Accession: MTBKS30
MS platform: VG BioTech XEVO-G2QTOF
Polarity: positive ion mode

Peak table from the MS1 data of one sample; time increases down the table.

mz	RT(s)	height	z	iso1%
259.204	333	1.4e2	-	-
761.146	333	1.4e2	-	-
524.262	336	3.3e2	-	-
729.175	336	1.5e2	-	-
481.177	336	1.4e2	-	-
547.187	336	1.5e2	-	-
190.959	336	1.3e2	-	-
125.095	337	2.3e2	-	-
139.111	337	1.6e2	-	-
128.952	337	1.5e2	-	-
121.101	337	1.3e2	-	-
529.207	337	3.9e2	-	-
503.274	337	2.0e2	-	-
184.984	337	1.4e2	-	-
148.059	337	1.3e2	-	-
225.147	338	1.4e2	-	-
454.269	338	1.4e2	-	-
169.975	338	2.4e2	-	-
183.137	338	1.7e2	-	-
123.079	338	1.5e2	-	-
170.087	338	1.4e2	-	-
584.212	338	1.3e2	-	-
128.950	339	2.5e2	-	-
130.050	339	1.4e2	-	-
579.173	339	2.1e2	-	-
102.012	339	1.8e2	-	-
143.040	339	1.5e2	-	-
130.008	339	3.9e2	-	-
111.520	339	3.0e2	-	-
184.988	339	1.9e2	-	-
171.147	339	1.7e2	-	-
565.209	339	1.6e2	-	-
449.103	340	1.4e2	-	-
567.225	340	2.1e2	-	-
153.126	340	1.9e2	-	-
239.164	340	1.7e2	-	-
549.167	340	1.5e2	-	-
112.016	340	3.4e2	-	-
188.201	340	2.7e2	-	-
528.222	340	2.6e2	-	-
549.152	340	2.2e2	-	-
224.166	340	1.8e2	-	-
223.988	340	1.7e2	-	-
163.037	340	1.4e2	-	-
1289.830	341	2.3e2	-	-
492.166	341	1.2e2	-	-
512.187	341	2.5e2	-	-
169.971	341	1.5e2	-	-
491.161	341	1.2e2	-	-
128.954	341	1.5e2	-	-
171.989	342	1.8e2	-	-
89.504	342	1.5e2	-	-
188.955	342	1.6e2	-	-
557.195	342	1.4e2	-	-
565.201	342	1.3e2	-	-
491.172	342	3.4e2	-	-
539.194	342	2.0e2	-	-
186.955	342	1.7e2	-	-
625.166	342	1.5e2	-	-
169.078	342	1.4e2	-	-
213.149	342	1.3e2	-	-
565.147	342	1.2e2	-	-
530.223	342	2.3e2	-	-
618.314	342	1.8e2	-	-
157.124	342	1.7e2	-	-
609.168	342	1.4e2	-	-
567.218	343	3.5e2	-	-
139.986	343	2.0e2	-	-
143.039	343	2.0e2	-	-
493.185	343	2.0e2	-	-
549.228	343	2.9e2	-	-
182.985	343	1.4e2	-	-
602.314	343	2.9e2	-	-
637.334	343	1.8e2	-	-
441.298	343	1.6e2	-	-
549.221	343	2.8e2	-	-
130.965	343	2.3e2	-	-
224.160	343	1.7e2	-	-
544.219	343	1.5e2	-	-
130.007	345	3.5e2	-	-
549.209	345	2.2e2	-	-
169.973	345	2.0e2	-	-
102.013	345	2.0e2	-	-
511.212	345	3.0e2	-	-
139.112	345	2.5e2	-	-
184.983	345	1.9e2	-	-
102.009	345	1.7e2	-	-
207.064	345	1.2e2	-	-
547.203	345	3.3e2	-	-
239.162	345	1.3e2	-	-
547.209	346	4.0e2	-	-
153.129	346	2.0e2	-	-
209.153	346	1.8e2	-	-
147.929	346	1.4e2	-	-
139.990	346	1.3e2	-	-
169.977	346	2.9e2	-	-
547.184	346	2.8e2	-	-
606.237	346	2.6e2	-	-
171.992	346	1.4e2	-	-
639.173	347	1.3e2	-	-
